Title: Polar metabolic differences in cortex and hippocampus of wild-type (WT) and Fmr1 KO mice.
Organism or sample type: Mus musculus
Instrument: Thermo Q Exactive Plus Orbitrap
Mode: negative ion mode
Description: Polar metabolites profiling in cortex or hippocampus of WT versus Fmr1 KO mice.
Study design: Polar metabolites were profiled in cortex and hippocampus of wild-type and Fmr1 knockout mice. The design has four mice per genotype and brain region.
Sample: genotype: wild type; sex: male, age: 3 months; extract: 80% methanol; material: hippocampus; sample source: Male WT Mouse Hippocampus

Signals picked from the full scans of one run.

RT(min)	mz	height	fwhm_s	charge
6.13	97.039	3.1e4	7	-
6.15	145.051	2.3e5	6	-
6.15	91.029	1.5e5	10	-
6.15	116.034	1.5e5	22	-
6.15	110.035	1.4e5	22	-
6.15	134.035	1.3e5	9	-
6.15	131.035	1.2e5	6	-
6.15	120.055	1.2e5	13	-
6.15	121.051	1.1e5	6	-
6.15	118.040	1.0e5	12	-
6.15	130.040	1.0e5	12	-
6.15	157.051	1.0e5	6	-
6.15	105.045	9.8e4	12	-
6.15	78.958	9.8e4	6	-
6.15	137.035	9.7e4	22	-
6.15	122.035	9.0e4	7	-
6.15	133.051	8.3e4	10	-
6.15	124.050	6.4e4	9	-
6.15	82.040	6.2e4	12	-
6.15	138.066	5.6e4	7	-
6.15	152.045	4.9e4	14	-
6.15	93.044	4.3e4	23	-
6.15	198.078	4.2e4	7	-
6.15	113.034	4.2e4	39	-
6.15	96.008	3.6e4	35	-
6.15	225.089	3.3e4	6	-
6.18	119.034	2.6e5	22	-
6.18	338.073	1.3e5	16	-
6.18	148.062	9.2e4	17	-
6.18	378.053	4.0e4	20	-
6.18	264.060	1.4e5	20	-
6.20	243.081	2.0e5	19	1
6.20	84.044	3.6e4	20	-
6.20	174.016	3.5e4	20	-
6.22	131.035	4.4e4	7	-
6.22	125.003	3.2e4	12	-
6.25	106.980	3.3e5	7	-
6.25	124.985	1.2e5	12	-
6.25	346.081	8.0e4	20	-
6.25	124.986	7.4e4	6	-
6.25	124.984	5.1e4	10	-
6.25	125.035	4.8e4	20	-
6.25	333.003	4.7e4	16	-
6.27	190.043	1.0e5	22	-
6.27	89.026	5.9e4	9	-
6.27	476.108	5.0e4	16	-
6.27	318.022	3.9e4	12	-
6.27	336.079	3.8e4	17	-
6.28	377.049	2.0e5	27	-
6.30	121.028	2.7e5	33	1
6.30	222.098	2.6e5	29	1
6.30	272.972	2.1e5	12	1
6.30	126.904	1.8e5	23	-
6.30	125.990	1.6e5	20	-
6.30	350.109	1.4e5	32	-
6.30	376.934	1.1e5	19	-
6.30	315.003	9.8e4	16	-
6.30	207.003	6.1e4	22	-
6.30	348.097	5.6e4	17	-
6.30	110.984	5.5e4	27	-
6.30	145.086	4.5e4	136	-
6.30	304.053	4.4e4	19	1
6.30	202.968	3.3e4	17	-
6.30	392.073	3.3e4	10	-
6.32	146.972	6.7e4	16	-
6.32	298.957	5.9e4	15	-
6.32	187.025	4.5e4	25	-
6.35	317.018	2.9e5	20	-
6.35	124.996	5.9e4	16	-
6.35	89.020	4.5e4	6	-
6.35	147.067	3.9e4	6	-
6.37	109.039	2.0e5	12	-
6.37	124.986	1.1e5	9	-
6.37	369.061	6.7e4	17	1
6.37	121.051	6.0e4	7	-
6.37	122.035	4.7e4	6	-
6.37	144.957	4.4e4	20	-
6.37	162.066	3.2e4	6	-
6.39	129.091	2.5e5	23	-
6.39	122.975	8.0e4	85	-
6.39	131.034	5.4e4	13	-
6.42	155.045	3.3e5	25	1
6.42	143.107	3.0e5	19	-
6.42	146.081	1.7e5	20	-
6.42	158.045	6.1e4	25	-
6.42	189.087	3.5e4	38	-
6.42	180.033	3.4e4	16	-
6.42	113.023	3.2e4	28	-
6.44	277.025	9.5e4	12	1
6.44	391.572	7.7e4	28	-
6.44	708.349	5.1e4	16	-
6.44	359.077	4.7e4	15	-
6.44	213.143	3.6e4	45	-
6.47	147.029	1.8e5	26	-
6.47	153.029	1.3e5	13	-
6.47	149.060	3.7e4	26	-
6.47	135.030	3.7e4	6	-
6.49	190.071	6.4e4	20	-
6.49	265.044	4.0e4	15	-
6.49	114.018	3.3e4	23	-
6.51	142.997	2.7e5	13	-
6.51	250.072	5.2e4	22	-
6.51	122.966	4.9e4	36	-
6.51	128.070	4.6e4	20	-
6.51	228.931	3.2e4	23	-
6.54	784.151	2.3e5	30	1
6.54	194.939	5.1e4	38	-
6.54	188.939	4.9e4	33	-
6.54	92.024	4.0e4	12	-
6.54	455.098	9.6e4	30	-
6.56	83.012	8.4e4	36	-
6.56	195.044	7.2e4	19	-
6.56	233.078	6.4e4	16	-
6.56	256.059	4.9e4	20	-
6.56	708.684	3.9e4	17	-
6.56	162.959	3.8e4	23	-
6.56	137.060	3.7e4	130	-
6.56	125.096	3.6e4	43	-
6.56	206.046	3.1e4	26	-
6.56	131.070	3.1e4	42	-
6.59	143.107	3.0e5	15	-
6.59	114.055	2.6e5	9	-
6.59	143.045	7.9e4	19	-
6.59	151.019	4.6e4	6	-
6.59	151.031	4.2e4	6	-
6.61	121.028	3.0e5	87	-
6.61	159.029	2.5e5	17	-
6.61	147.029	2.3e5	6	-
6.61	108.019	1.7e5	17	-
6.61	213.000	5.1e4	16	-
6.61	105.045	4.8e4	6	-
6.61	204.913	4.7e4	32	-
6.64	99.007	1.7e5	41	-
6.64	117.018	1.7e5	69	-
6.64	152.022	1.2e5	13	-
6.64	140.071	6.4e4	137	-
6.64	116.927	5.3e4	97	-
6.64	325.042	4.9e4	13	-
6.64	139.006	3.5e4	46	-
6.66	78.958	8.4e4	29	-
6.66	258.921	6.9e4	94	-
6.66	89.020	5.5e4	12	-
6.66	308.099	4.4e4	25	-
6.66	147.066	3.6e4	19	-
6.68	189.131	5.0e4	144	-
6.68	74.989	3.1e4	32	-
6.71	96.976	1.1e5	151	-
6.71	194.905	5.1e4	49	-
6.71	456.101	4.2e4	17	1
6.71	345.023	6.3e4	17	-
6.73	99.007	1.8e5	7	-
6.73	133.991	3.8e4	90	-
6.73	219.098	3.6e4	32	-
6.76	150.041	6.5e4	20	-
6.78	304.066	1.4e5	19	1
6.78	294.993	1.0e5	34	-
6.78	347.026	7.4e4	46	1
6.78	372.971	7.3e4	36	-
6.78	344.059	3.8e4	17	-
6.78	117.054	3.2e4	52	-
6.78	121.051	3.1e4	9	-
6.80	165.076	2.6e5	17	1
6.80	213.185	5.4e4	158	-
6.80	565.176	4.7e4	14	1
6.80	140.985	3.8e4	10	-
6.80	137.000	3.7e4	22	-
6.83	129.091	2.7e5	33	-
6.83	196.074	8.2e4	22	-
6.83	187.108	7.6e4	19	-
6.83	78.965	6.1e4	113	-
6.83	173.117	3.5e4	92	-
6.85	152.001	1.1e5	19	-
6.88	485.141	6.1e4	13	1
6.88	433.194	3.7e4	33	-
6.88	155.946	3.6e4	55	-
6.88	390.981	3.3e4	35	-
6.90	143.107	3.2e5	16	-
6.90	232.924	1.3e5	40	-
6.90	203.051	4.9e4	16	-
6.90	174.954	4.8e4	53	-
6.90	278.088	4.2e4	13	-
6.92	173.957	7.0e4	53	-
6.92	189.076	6.8e4	30	-
6.92	107.049	5.3e4	107	-
6.92	300.039	4.8e4	29	-
6.92	170.081	4.0e4	26	-
6.93	259.130	4.1e4	25	-
6.95	168.077	7.5e4	20	-
6.95	308.013	3.8e4	18	-
6.97	99.007	2.3e5	27	-
6.97	107.035	1.6e5	7	-
6.97	149.044	1.4e5	22	-
6.97	225.055	1.1e5	23	-
6.97	218.022	7.3e4	17	-
6.97	124.987	4.9e4	24	-
6.97	145.061	4.8e4	30	-
6.97	336.899	4.6e4	56	1
6.97	134.035	3.9e4	9	-
6.97	150.066	3.8e4	13	-
6.98	421.079	4.4e4	15	1
7.00	85.028	2.4e5	65	-
7.00	391.155	9.7e4	17	-
7.00	399.096	9.5e4	13	1
7.00	163.039	9.4e4	19	-
7.00	405.105	7.9e4	12	1
7.00	242.041	7.8e4	20	1
7.00	119.049	6.5e4	16	-
7.00	121.051	5.5e4	7	-
7.00	138.022	5.4e4	16	-
7.00	157.051	4.7e4	9	-
7.00	148.051	4.4e4	10	-
7.00	105.045	4.3e4	7	-
7.00	216.087	4.1e4	32	-
7.00	136.050	4.1e4	9	-
7.00	130.040	3.9e4	9	-
7.00	258.015	3.8e4	12	-
7.00	92.024	3.6e4	7	-
7.00	118.040	3.5e4	9	-
7.00	403.556	1.7e5	33	-
7.00	401.156	7.5e4	18	-
7.02	154.946	3.3e5	63	-
7.02	105.018	2.1e5	19	-
7.02	354.083	1.3e5	16	1
7.02	196.028	1.3e5	35	-
7.02	333.012	7.5e4	14	-
7.02	83.024	7.3e4	22	-
7.02	302.055	6.9e4	16	-
7.02	145.051	6.8e4	9	-
7.02	372.094	6.3e4	13	1
7.02	351.074	6.1e4	16	-
7.02	265.074	3.2e4	10	-
7.02	169.085	3.1e4	17	-
7.04	212.023	2.6e5	17	-
7.04	111.007	2.4e5	68	-
7.04	222.098	2.1e5	22	-
7.04	341.172	1.9e5	15	1
7.04	544.228	4.2e4	9	1
7.04	406.902	3.1e4	36	-
7.07	87.007	2.2e5	24	-
7.07	166.017	1.1e5	30	-
7.07	159.076	1.0e5	19	-
7.07	131.034	5.0e4	19	-
7.07	141.066	4.4e4	22	-
7.09	143.107	3.3e5	10	-
7.09	808.120	1.0e5	43	1
7.09	404.057	6.1e4	7	-
7.09	153.091	5.5e4	112	-
7.09	254.698	5.3e4	32	-
7.09	144.001	4.1e4	24	-
7.09	363.154	3.8e4	13	1
7.09	135.044	3.6e4	40	-
7.09	216.098	3.3e4	24	-
7.09	326.062	3.2e4	16	-
7.12	71.012	1.3e5	64	-
7.12	175.071	9.4e4	26	-
7.12	146.081	5.9e4	22	-
7.12	155.001	3.4e4	17	-
7.12	348.087	1.2e5	23	1
7.14	88.039	2.2e5	77	-
7.14	304.080	5.6e4	13	-
7.14	283.068	9.7e4	16	-
7.14	378.105	7.8e4	24	1
7.14	295.084	5.6e4	16	-
7.14	244.130	4.9e4	16	1
7.16	141.016	5.6e4	17	-
7.16	124.006	4.3e4	35	-
7.16	86.023	3.2e4	29	-
7.16	130.050	3.1e4	22	-
7.19	129.091	3.1e5	16	-
7.19	189.040	1.1e5	19	-
7.19	205.082	7.5e4	22	-
7.19	144.102	6.2e4	20	-
7.21	182.996	1.4e5	32	-
7.21	160.097	6.1e4	16	-
7.21	429.151	5.8e4	42	-
7.21	132.065	4.0e4	19	-
7.24	132.029	6.9e4	19	-
7.24	225.038	5.2e4	11	-
7.24	262.130	4.2e4	13	-
7.24	125.096	3.1e4	9	-
7.24	241.094	4.3e4	23	-
7.26	167.012	7.2e4	20	-
7.26	78.958	5.7e4	6	-
7.26	755.168	4.5e4	17	-
7.26	215.056	3.7e4	27	-
7.26	267.073	7.4e4	3	-
7.28	245.114	1.1e5	30	1
7.28	135.023	4.7e4	9	-
7.28	171.077	3.1e4	22	-
7.31	143.107	2.9e5	14	-
7.31	107.035	2.7e5	6	-
7.31	109.039	2.1e5	6	-
7.31	75.007	1.9e5	14	-
7.31	145.051	1.4e5	6	-
7.31	132.056	1.4e5	7	-
7.31	164.038	1.0e5	16	-
7.31	148.051	1.0e5	6	-
7.31	91.029	1.0e5	6	-
7.31	92.024	8.3e4	6	-
7.31	120.056	8.3e4	7	-
7.31	105.044	8.1e4	6	-
7.31	163.061	7.2e4	6	-
7.31	123.055	6.4e4	7	-
7.31	107.043	6.2e4	6	-
7.31	157.051	5.8e4	9	-
7.31	81.044	5.7e4	7	-
7.31	150.066	5.6e4	4	-
7.31	82.040	5.5e4	6	-
7.31	175.061	4.7e4	14	-
7.31	733.186	4.6e4	16	-
7.31	93.016	4.3e4	147	-
7.31	201.076	3.7e4	22	-
7.31	93.008	3.6e4	13	-
7.31	202.072	3.3e4	17	-
7.31	144.029	3.3e4	32	-
7.33	327.057	2.9e5	17	-
7.33	96.968	9.2e4	36	-
7.36	123.901	3.9e4	147	-
7.36	305.081	1.3e5	14	1
7.38	239.003	2.8e5	17	-
7.38	75.007	2.2e5	12	-
7.38	78.958	8.8e4	7	-
7.38	279.053	8.6e4	12	1
7.38	334.992	7.9e4	19	1
7.38	243.062	4.9e4	17	-
7.38	286.038	4.6e4	17	-
7.38	438.029	3.3e4	22	-
7.38	238.007	6.9e4	16	-
7.40	129.091	2.8e5	12	-
7.40	185.117	4.7e4	163	-
7.43	134.046	3.4e5	27	-
7.43	121.039	2.6e5	207	1
7.43	316.981	1.4e5	16	-
7.43	161.008	7.7e4	40	-
7.43	610.036	5.7e4	18	-
7.43	113.023	5.3e4	46	-
7.43	155.107	4.7e4	150	-
7.43	315.984	3.9e4	16	-
7.43	361.007	3.5e4	21	-
7.43	323.079	1.5e5	13	-
7.43	322.082	4.3e4	12	-
7.43	335.043	3.9e4	15	-
7.45	109.039	2.1e5	6	-
7.45	96.968	1.4e5	7	-
7.45	148.051	7.9e4	4	-
7.45	198.954	6.9e4	111	-
7.45	118.040	6.3e4	6	-
7.45	150.066	6.3e4	4	-
7.45	121.051	5.6e4	6	-
7.45	134.035	5.6e4	4	-
7.45	189.077	5.3e4	6	-
7.45	92.024	4.4e4	4	-
7.45	394.958	3.4e4	15	-
7.45	273.029	3.4e4	12	-
7.46	265.148	9.1e4	28	-
7.48	189.003	2.8e5	25	-
7.48	437.025	2.4e5	22	-
7.48	285.536	2.4e5	23	1
7.48	103.998	3.6e4	113	-
7.48	89.020	3.5e4	10	-
7.48	379.069	3.4e4	16	-
7.48	305.045	1.1e5	20	1
7.48	435.054	1.1e5	11	1
7.48	616.046	9.3e4	16	1
7.50	152.995	1.9e5	16	-
7.50	90.970	9.8e4	110	-
7.50	154.017	5.6e4	10	-
7.50	491.094	4.8e4	8	-
7.50	160.061	4.2e4	23	-
7.50	413.071	4.0e4	10	-
7.50	122.966	3.3e4	36	-
7.50	131.089	3.1e4	10	-
7.50	496.986	3.2e4	12	1
7.52	142.997	2.8e5	6	-
7.52	129.091	2.6e5	7	-
7.52	74.992	7.8e4	95	-
7.52	161.045	4.4e4	71	-
7.52	426.994	3.6e4	11	-
7.53	267.025	8.5e4	13	-
7.55	167.020	3.5e5	16	-
7.55	437.070	4.8e4	12	-
7.55	166.065	3.9e4	26	-
7.55	276.978	3.6e4	13	-
7.55	194.939	3.6e4	22	-
7.55	162.959	3.4e4	10	-
7.55	289.007	3.1e4	13	-
7.55	348.087	2.4e5	29	-
7.57	199.001	1.3e5	17	-
7.57	166.974	9.3e4	16	-
7.57	159.102	4.6e4	94	-
7.57	204.913	3.1e4	13	-
7.58	307.067	2.7e5	13	-
7.58	403.028	4.1e4	13	-
7.60	320.092	1.1e5	19	-
7.60	163.024	3.6e4	9	-
7.60	349.091	3.5e4	28	-
7.62	239.115	2.9e5	13	1
7.62	253.093	1.8e5	16	1
7.62	376.136	1.1e5	15	1
7.62	211.039	9.0e4	19	-
